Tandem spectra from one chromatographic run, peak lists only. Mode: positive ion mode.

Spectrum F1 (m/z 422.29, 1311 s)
Product m/z	abundance %
279.053	2
293.285	2
295.244	3
316.275	2
319.112	3
331.312	3
338.057	2
351.239	3
359.142	3
360.234	4
364.167	3
368.036	2
369.219	3
376.290	8
377.261	2
378.141	3
380.009	2
381.199	3
387.094	100
394.182	1
404.227	35
405.139	90

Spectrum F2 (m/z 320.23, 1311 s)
Product m/z	abundance %
179.921	4
189.127	3
220.253	5
223.948	3
225.184	4
231.981	5
238.073	3
256.249	10
258.294	6
260.227	5
261.112	9
264.119	3
266.323	6
274.135	36
276.220	5
278.188	7
284.118	12
288.085	4
292.339	8
294.677	4
302.058	100
303.226	12

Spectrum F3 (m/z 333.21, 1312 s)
Product m/z	abundance %
241.013	5
255.151	6
271.156	7
273.209	7
276.959	6
287.000	38
288.127	10
289.252	10
297.270	11
305.084	26
306.151	8
315.178	100
316.098	14

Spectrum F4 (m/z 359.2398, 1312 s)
Product m/z	abundance %
135.122	3
170.196	4
184.972	6
199.076	4
217.181	9
253.219	5
261.075	7
285.107	7
289.093	4
295.191	7
297.168	5
299.189	8
300.088	5
301.099	8
313.134	16
313.931	8
315.192	13
323.283	9
332.109	5
340.198	4
341.099	100
342.104	31

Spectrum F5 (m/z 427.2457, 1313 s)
Product m/z	abundance %
128.975	7
251.838	4
262.946	4
269.186	27
287.086	12
299.192	12
300.096	8
338.820	4
355.162	7
359.248	5
365.354	5
367.083	4
369.291	7
381.077	29
383.307	9
390.319	4
391.174	15
391.963	7
394.845	6
408.277	6
409.096	100
410.213	7

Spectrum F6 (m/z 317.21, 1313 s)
Product m/z	abundance %
158.078	3
187.072	4
201.167	3
203.226	3
205.134	4
211.192	4
221.066	4
231.037	3
239.192	4
255.253	4
256.022	5
257.246	15
261.097	3
271.145	13
273.248	6
275.200	4
281.120	15
285.037	3
289.138	8
289.724	4
299.056	100
300.114	13

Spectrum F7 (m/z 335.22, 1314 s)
Product m/z	abundance %
195.024	5
203.144	4
205.035	2
207.196	3
233.075	2
235.097	3
247.009	3
250.137	2
255.100	2
260.976	2
262.194	2
273.075	6
275.189	2
285.295	2
289.141	14
290.083	3
291.282	6
293.018	6
299.002	9
303.197	2
317.084	100
318.015	18

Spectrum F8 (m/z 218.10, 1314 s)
Product m/z	abundance %
125.936	29
137.896	6
139.977	9
146.192	7
157.830	5
159.025	5
161.169	5
162.117	9
168.074	79
172.156	15
173.079	4
175.980	28
176.845	33
186.033	53
189.099	7
190.021	19
191.153	5
195.075	5
198.959	10
200.025	100
201.115	18
203.009	5

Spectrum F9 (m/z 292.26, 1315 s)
Product m/z	abundance %
147.046	5
172.944	2
175.993	2
193.221	3
206.120	3
218.078	4
219.123	100
228.186	2
230.138	4
232.083	6
234.096	5
246.152	5
247.096	6
248.138	5
249.232	9
256.196	6
260.062	8
264.136	4
274.138	58
275.049	21
277.191	4
277.840	3

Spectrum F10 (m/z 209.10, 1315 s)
Product m/z	abundance %
103.043	3
111.087	4
121.084	3
130.876	81
132.970	3
137.150	4
141.082	4
148.059	8
149.129	11
149.899	17
151.147	7
153.052	5
163.106	12
164.975	18
166.093	4
167.105	25
168.107	6
173.075	6
181.007	31
190.982	100
192.153	21
194.021	6

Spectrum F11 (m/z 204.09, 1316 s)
Product m/z	abundance %
83.942	2
120.070	1
122.100	1
125.932	63
137.972	11
140.111	2
144.066	4
148.036	2
157.964	2
159.876	1
162.139	4
162.974	2
167.885	42
175.996	3
185.984	100
187.090	3
189.202	2

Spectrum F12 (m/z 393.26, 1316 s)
Product m/z	abundance %
150.943	4
203.078	5
207.238	6
219.014	18
243.125	5
245.229	5
265.003	15
287.183	9
292.919	5
303.097	4
305.219	36
321.223	4
329.286	4
333.092	7
335.243	6
339.714	7
347.018	57
349.246	8
351.141	5
357.144	18
375.091	100
376.137	16

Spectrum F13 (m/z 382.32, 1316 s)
Product m/z	abundance %
175.037	20
234.087	6
236.116	8
270.065	6
281.840	10
304.349	6
306.264	6
308.102	5
311.135	6
319.145	5
322.354	6
323.175	5
332.123	7
336.163	15
337.031	18
338.192	15
341.021	8
346.276	18
354.088	13
355.412	5
364.069	100
364.874	28

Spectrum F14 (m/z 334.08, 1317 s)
Product m/z	abundance %
178.138	6
188.141	7
192.160	7
246.116	8
257.259	7
261.287	6
270.045	9
271.078	9
272.152	10
274.113	12
287.024	8
288.115	14
289.096	11
289.998	10
291.088	7
292.222	6
302.142	9
305.249	8
306.276	7
315.155	63
316.210	100
317.087	14

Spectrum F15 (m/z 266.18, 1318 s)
Product m/z	abundance %
154.025	2
168.052	3
181.158	5
181.985	73
183.143	100
183.976	5
188.166	2
192.166	4
203.907	2
206.212	7
207.180	5
208.094	4
210.136	5
220.123	6
220.858	4
230.850	4
234.259	3
238.212	4
248.107	55
249.300	5
256.949	4
266.182	16

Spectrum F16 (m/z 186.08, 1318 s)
Product m/z	abundance %
59.960	4
87.936	1
97.889	3
107.987	1
108.904	1
124.086	1
126.017	29
126.944	7
129.128	2
130.106	1
138.006	7
140.123	11
142.118	4
143.053	1
144.023	24
154.111	3
155.876	2
156.991	1
158.117	3
167.960	100
169.001	2

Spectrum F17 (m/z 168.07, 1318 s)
Product m/z	abundance %
84.047	2
86.016	1
94.992	1
95.979	6
96.871	2
97.944	11
98.942	1
107.893	7
109.120	10
110.917	1
123.947	28
126.016	100
126.998	10
136.104	3
137.953	27
139.948	20
147.077	2
149.947	30
151.018	11

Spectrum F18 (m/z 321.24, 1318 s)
Product m/z	abundance %
151.119	2
173.098	3
191.103	3
200.853	3
218.968	10
229.986	3
231.237	2
233.136	3
239.129	3
247.206	2
249.133	3
257.150	4
261.174	4
261.836	2
275.258	9
276.155	3
277.020	6
279.066	3
285.063	14
293.146	6
303.107	100
304.063	13

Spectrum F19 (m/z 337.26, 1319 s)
Product m/z	abundance %
156.994	2
186.166	2
203.210	3
209.094	3
231.176	3
233.237	2
239.293	3
250.147	3
262.742	3
273.064	3
275.199	2
278.991	3
291.171	11
292.297	3
293.236	7
294.296	3
296.141	3
301.027	10
305.163	4
309.215	6
319.081	100
320.178	18

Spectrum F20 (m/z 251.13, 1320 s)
Product m/z	abundance %
105.071	4
133.013	8
135.029	9
144.943	9
148.991	11
163.107	8
175.084	4
176.906	100
181.157	5
190.993	38
192.210	6
193.118	5
195.023	16
204.876	46
206.225	5
207.059	5
209.061	11
215.213	6
223.203	10
232.152	6
233.078	66
234.122	5

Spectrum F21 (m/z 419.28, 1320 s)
Product m/z	abundance %
180.886	9
209.142	27
295.341	4
302.234	5
321.096	8
330.161	5
331.215	4
339.266	7
355.036	5
357.185	8
358.067	4
359.106	6
373.148	14
374.365	9
375.362	7
376.127	6
377.268	4
383.334	10
400.214	4
401.070	100
402.153	22
404.169	5

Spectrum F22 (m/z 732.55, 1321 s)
Product m/z	abundance %
340.371	90
379.395	51
438.873	25
462.177	40
478.133	81
512.876	35
566.281	26
589.024	28
591.255	39
602.230	66
605.298	80
606.181	65
678.950	30
688.079	86
695.146	59
696.356	76
701.008	41
702.201	27
705.298	56
714.386	100
715.046	70
723.650	76

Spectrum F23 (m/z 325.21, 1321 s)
Product m/z	abundance %
163.152	2
177.226	2
197.007	2
212.068	2
213.188	3
243.162	2
247.060	2
251.232	8
261.056	6
263.032	2
265.190	5
268.147	31
269.119	100
279.143	8
280.039	2
281.166	6
283.023	5
289.070	8
293.148	7
297.185	8
307.107	56
308.024	8

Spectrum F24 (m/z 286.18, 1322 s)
Product m/z	abundance %
155.064	2
166.104	1
167.064	11
184.004	100
184.992	6
200.017	1
202.186	2
214.125	2
226.052	9
228.092	2
230.171	1
239.898	5
241.099	3
241.926	2
244.238	2
245.216	1
250.236	2
254.196	4
258.099	2
268.141	29
269.234	5
286.176	9

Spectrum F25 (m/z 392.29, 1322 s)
Product m/z	abundance %
148.894	32
150.183	16
167.024	9
167.942	8
231.179	6
261.165	7
265.075	6
279.068	4
280.013	10
305.013	5
311.168	10
314.064	7
328.029	5
332.113	8
340.690	4
346.133	12
347.235	24
348.126	12
349.293	10
357.155	8
374.162	100
375.109	18

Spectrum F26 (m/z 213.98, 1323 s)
Product m/z	abundance %
71.062	5
83.102	7
84.958	14
88.019	7
110.132	9
124.924	5
126.041	5
129.949	18
131.043	6
144.018	14
157.106	7
158.029	35
167.149	8
168.080	28
171.150	17
172.136	30
172.933	82
185.169	13
185.992	8
195.030	38
195.982	100
196.921	8

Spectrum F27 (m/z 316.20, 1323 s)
Product m/z	abundance %
110.136	5
184.940	5
187.139	22
188.062	41
200.153	5
207.024	5
228.189	7
238.218	8
240.289	6
241.971	6
256.234	13
270.066	27
271.318	11
272.190	12
273.156	5
274.178	9
275.213	5
280.257	8
283.958	7
288.089	13
298.071	100
299.039	26

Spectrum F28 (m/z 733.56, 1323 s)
Product m/z	abundance %
218.793	7
241.034	15
319.278	16
343.299	9
394.082	17
399.156	11
401.227	37
427.302	8
493.312	39
537.287	7
568.120	16
654.058	20
669.188	23
670.021	22
686.867	30
691.348	25
696.778	35
697.279	13
703.013	16
705.252	43
715.186	100
716.324	16

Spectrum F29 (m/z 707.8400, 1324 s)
Product m/z	abundance %
305.052	20
426.154	14
431.019	27
451.392	15
474.219	16
499.262	12
537.218	16
539.143	14
543.235	32
544.811	52
583.341	10
619.410	21
625.236	14
643.241	15
644.557	37
649.422	14
663.396	25
666.980	22
675.352	17
681.074	38
689.269	100
690.272	94

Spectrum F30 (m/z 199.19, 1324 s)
Product m/z	abundance %
71.942	14
80.959	24
82.093	11
82.922	19
83.927	18
86.112	11
93.113	8
93.967	8
97.123	22
98.035	20
100.032	10
107.123	8
108.017	18
111.997	13
121.054	13
122.102	25
153.044	27
157.101	49
163.138	9
167.002	13
180.981	100
182.116	18

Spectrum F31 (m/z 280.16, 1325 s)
Product m/z	abundance %
148.871	26
150.033	25
166.969	100
167.935	87
178.106	5
180.130	4
182.102	4
194.199	4
206.183	7
208.138	5
216.194	5
220.118	12
234.055	16
236.190	9
237.107	7
238.149	6
244.291	6
247.986	5
261.294	6
262.060	83
263.215	13
270.716	5

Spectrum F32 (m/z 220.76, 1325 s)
Product m/z	abundance %
135.960	5
149.005	6
151.172	7
151.971	5
160.118	4
161.163	8
164.951	8
173.970	6
175.187	20
176.115	10
177.042	15
177.999	16
179.176	18
185.001	4
190.209	6
192.031	15
193.132	17
202.045	58
203.014	100
204.039	19
205.059	9
206.088	7

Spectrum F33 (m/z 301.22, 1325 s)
Product m/z	abundance %
120.987	3
123.122	3
161.154	3
173.120	8
188.921	6
213.217	4
227.248	5
237.177	5
239.143	4
241.109	7
244.997	10
255.304	27
257.101	4
258.244	7
259.130	11
265.254	8
271.120	5
273.182	11
274.147	3
283.139	100
284.157	13
286.150	3

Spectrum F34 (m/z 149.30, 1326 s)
Product m/z	abundance %
80.915	13
106.066	9
107.104	27
107.981	85
121.141	100
122.144	9
126.069	7
131.090	12
132.035	15
134.158	7

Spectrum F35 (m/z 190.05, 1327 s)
Product m/z	abundance %
58.945	2
107.077	3
107.974	4
112.029	2
120.022	16
122.951	1
128.073	6
131.011	4
134.142	4
143.889	17
145.883	2
147.194	11
147.994	37
148.954	78
153.954	2
158.022	2
161.115	4
162.011	37
171.058	4
172.029	100
173.104	59
175.205	3

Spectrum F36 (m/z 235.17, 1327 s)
Product m/z	abundance %
94.940	4
122.912	8
151.093	7
153.110	5
160.945	9
163.993	5
164.930	13
170.891	7
175.020	22
179.062	82
189.096	30
190.053	4
191.132	13
192.121	5
193.138	28
193.905	11
198.968	14
203.026	5
207.219	18
217.000	100
218.002	11
220.121	9

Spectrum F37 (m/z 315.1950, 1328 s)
Product m/z	abundance %
177.077	3
185.086	2
187.115	51
198.974	4
213.116	2
227.152	2
229.044	3
231.103	3
233.207	3
237.136	5
240.141	2
241.038	13
257.249	2
259.122	4
265.134	2
269.299	10
273.223	4
279.118	17
283.217	5
287.051	5
297.091	100
298.125	8

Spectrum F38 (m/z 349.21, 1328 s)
Product m/z	abundance %
151.092	1
173.074	2
178.210	1
185.035	2
214.130	2
225.139	3
261.109	2
275.221	4
277.338	4
287.122	3
289.099	2
295.211	21
303.119	9
304.026	2
305.217	3
311.797	1
313.232	11
317.141	3
321.102	5
322.282	3
331.081	100
332.198	8

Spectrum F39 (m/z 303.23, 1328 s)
Product m/z	abundance %
187.174	7
197.088	9
201.163	5
211.115	4
215.167	8
216.209	4
221.168	7
229.284	5
239.233	8
243.229	12
244.150	8
247.167	5
257.031	15
258.137	5
258.985	6
260.171	4
261.063	8
267.029	17
273.172	9
275.077	9
285.132	100
286.150	11

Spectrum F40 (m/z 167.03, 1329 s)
Product m/z	abundance %
68.939	3
96.867	1
121.022	3
123.987	3
124.994	30
125.968	11
131.064	1
138.994	8
148.959	100
150.058	6

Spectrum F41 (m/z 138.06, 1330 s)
Product m/z	abundance %
82.115	3
94.108	2
95.126	2
95.964	100
96.969	62
98.041	2
107.990	5
110.016	24
111.078	3
117.112	5
119.997	17
120.995	13

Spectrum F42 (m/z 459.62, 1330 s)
Product m/z	abundance %
177.125	3
296.855	4
301.217	7
303.078	5
331.064	13
332.178	3
353.292	9
364.338	3
369.140	5
384.090	3
387.299	3
395.054	8
397.212	4
400.200	4
413.205	4
415.168	14
416.312	7
418.063	6
423.072	15
428.235	7
440.995	100
442.246	21

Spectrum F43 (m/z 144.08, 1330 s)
Product m/z	abundance %
58.894	5
83.977	2
84.947	100
87.976	4
98.039	5
98.985	1
102.015	7
126.029	24
126.975	2
128.888	2

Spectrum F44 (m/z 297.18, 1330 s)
Product m/z	abundance %
195.095	4
209.199	9
217.100	3
223.026	5
225.082	4
235.228	3
235.901	4
237.088	7
238.241	3
239.078	3
240.954	7
243.180	4
247.275	4
251.147	18
252.182	5
253.314	9
255.159	6
261.228	12
269.225	16
276.299	4
279.082	100
279.899	13

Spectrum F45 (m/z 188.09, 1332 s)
Product m/z	abundance %
83.995	7
88.041	2
99.006	4
104.865	2
110.065	8
110.910	14
113.942	2
115.867	2
122.088	2
126.014	61
128.104	18
129.109	6
142.092	10
145.168	7
146.073	15
147.033	5
156.168	4
159.958	21
167.172	3
169.968	100
170.938	6
173.125	7

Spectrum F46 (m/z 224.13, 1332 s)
Product m/z	abundance %
112.017	4
120.915	12
121.903	5
124.032	6
138.021	10
142.158	6
153.055	5
163.141	5
164.949	56
167.867	4
178.072	23
180.105	7
180.985	16
182.032	20
182.942	62
192.066	7
195.073	5
196.214	9
196.975	6
205.151	13
206.039	100
207.205	30

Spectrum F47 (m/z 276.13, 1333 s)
Product m/z	abundance %
118.989	5
168.057	8
170.185	4
185.958	8
188.164	9
202.073	23
204.190	6
215.928	19
216.924	8
218.119	7
220.065	33
230.167	28
231.260	7
232.078	6
234.094	11
245.181	7
246.111	9
248.208	12
258.120	100
259.145	11
261.163	8
266.855	5

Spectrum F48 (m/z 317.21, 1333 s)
Product m/z	abundance %
149.059	9
175.101	10
190.181	3
205.223	3
211.160	4
229.172	4
239.099	3
243.136	4
244.137	3
253.149	4
257.067	3
259.102	4
261.161	8
271.163	34
275.321	3
281.257	13
285.100	5
289.289	7
299.082	100
300.083	5
302.189	3
307.784	6

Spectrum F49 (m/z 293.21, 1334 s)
Product m/z	abundance %
147.117	5
148.988	4
166.163	3
205.135	6
219.110	8
220.241	19
229.170	5
233.166	4
234.215	4
235.108	3
237.193	4
247.054	19
248.189	8
249.227	3
250.195	4
251.054	4
252.043	3
257.265	8
265.196	7
275.115	100
276.033	9
278.254	3

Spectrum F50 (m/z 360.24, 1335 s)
Product m/z	abundance %
244.157	5
260.293	6
272.116	6
278.269	6
279.884	5
281.070	7
296.320	6
298.296	6
300.322	6
301.031	6
314.222	12
315.153	25
316.277	12
318.202	6
319.063	8
324.026	15
325.322	4
328.236	10
330.090	4
341.176	10
342.130	100
343.036	24

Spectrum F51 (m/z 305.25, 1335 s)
Product m/z	abundance %
163.172	10
199.114	5
200.834	4
205.194	9
216.872	4
227.269	4
231.136	7
245.142	6
247.175	4
249.156	5
259.172	12
260.163	5
262.256	6
263.112	8
264.157	5
269.231	23
273.087	5
276.978	5
278.220	5
287.175	100
288.244	22
291.133	4

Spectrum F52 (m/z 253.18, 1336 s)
Product m/z	abundance %
120.948	3
123.073	5
126.074	2
138.043	4
148.069	3
151.127	4
168.942	4
173.152	3
181.134	4
193.098	10
194.029	4
195.977	3
196.994	36
207.146	6
209.002	4
210.074	5
210.999	8
217.152	4
225.241	12
233.024	2
235.079	100
236.120	10

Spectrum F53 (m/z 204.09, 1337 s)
Product m/z	abundance %
110.980	1
122.122	1
125.980	56
137.959	6
144.089	4
144.981	1
148.108	1
158.157	1
160.196	1
161.958	3
163.036	4
167.960	33
176.134	5
186.025	100
187.215	3
188.917	3

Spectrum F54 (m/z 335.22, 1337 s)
Product m/z	abundance %
149.178	2
201.245	3
205.217	5
219.229	3
233.256	2
261.146	4
271.284	4
272.831	5
275.048	3
277.324	2
279.208	2
289.101	16
290.267	5
291.002	5
292.253	6
299.176	18
303.289	5
305.010	2
316.219	7
317.076	100
318.152	13
319.074	3

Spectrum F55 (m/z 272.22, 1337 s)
Product m/z	abundance %
89.931	100
124.060	5
157.079	4
160.097	5
168.154	4
169.055	5
174.093	5
184.226	4
198.135	5
202.133	5
212.186	11
212.950	4
226.111	11
227.779	4
230.265	5
231.117	9
240.175	7
242.295	6
244.130	3
254.063	82
254.885	7
257.071	5

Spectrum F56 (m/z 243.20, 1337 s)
Product m/z	abundance %
134.925	2
159.059	2
173.218	5
181.189	3
183.161	4
184.180	4
184.997	2
187.128	3
197.203	9
198.123	3
199.100	8
200.129	5
201.149	8
207.103	8
211.067	5
211.950	3
213.234	2
215.071	10
216.192	4
225.024	100
225.962	13
228.142	6

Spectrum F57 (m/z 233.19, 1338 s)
Product m/z	abundance %
94.992	5
121.030	6
135.078	9
137.032	3
147.080	3
149.152	5
159.160	5
161.103	3
163.023	19
171.126	4
173.138	8
174.934	6
177.017	18
187.097	12
189.172	22
190.241	3
190.948	47
197.153	3
205.074	100
215.099	43
215.977	10
218.154	6

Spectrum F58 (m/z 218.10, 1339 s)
Product m/z	abundance %
126.062	69
135.003	5
137.935	17
139.852	9
159.091	12
160.080	11
161.972	10
164.134	5
167.943	100
172.180	11
174.020	9
175.085	25
175.997	42
176.887	38
182.075	10
185.976	64
189.188	15
190.078	31
198.794	5
200.114	100
200.967	45
205.870	8

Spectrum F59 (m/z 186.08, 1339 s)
Product m/z	abundance %
59.993	3
70.906	1
84.058	1
88.091	1
98.038	2
111.841	3
114.152	1
125.992	15
127.038	4
128.078	1
130.142	9
137.020	1
138.148	6
140.160	4
141.896	5
144.016	18
155.852	2
158.046	4
167.898	100
169.089	3
170.115	1

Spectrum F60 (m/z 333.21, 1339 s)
Product m/z	abundance %
257.183	6
259.077	5
271.107	12
272.199	5
273.099	6
277.297	5
287.030	28
288.106	7
289.146	16
291.061	7
297.153	15
305.167	12
315.095	100

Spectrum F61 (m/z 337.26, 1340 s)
Product m/z	abundance %
145.126	3
211.106	2
225.125	3
231.209	4
257.208	3
265.196	3
273.218	3
275.257	3
277.017	11
278.262	3
279.120	4
283.176	5
291.165	18
293.225	5
295.119	4
301.289	16
302.271	6
305.121	3
306.310	3
309.082	4
319.079	100
320.118	11

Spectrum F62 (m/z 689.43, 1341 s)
Product m/z	abundance %
217.005	17
329.075	9
435.340	9
461.460	20
491.402	14
519.308	26
539.976	33
546.456	12
548.266	18
553.039	30
562.343	22
593.929	28
609.369	14
610.302	15
617.322	9
625.773	53
627.260	21
644.923	17
653.279	15
657.582	42
671.094	100
672.214	59

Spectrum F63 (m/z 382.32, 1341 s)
Product m/z	abundance %
173.812	5
175.057	5
200.170	6
238.214	6
248.257	5
295.023	9
319.252	6
320.356	5
322.073	7
323.283	9
336.234	16
336.880	28
338.351	13
339.285	17
341.169	5
346.202	17
354.157	9
355.117	10
364.120	100
364.721	10
365.255	17
373.768	9

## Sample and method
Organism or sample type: Ircinia campana
Mass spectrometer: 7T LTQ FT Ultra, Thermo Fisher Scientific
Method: reverse phase LC, positive ESI, FT-ICR
Treatment: inhalant reef water
Setting: near-shore hard bottom reef
Material: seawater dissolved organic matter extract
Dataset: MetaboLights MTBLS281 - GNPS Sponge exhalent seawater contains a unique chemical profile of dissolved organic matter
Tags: Coral reef sea water
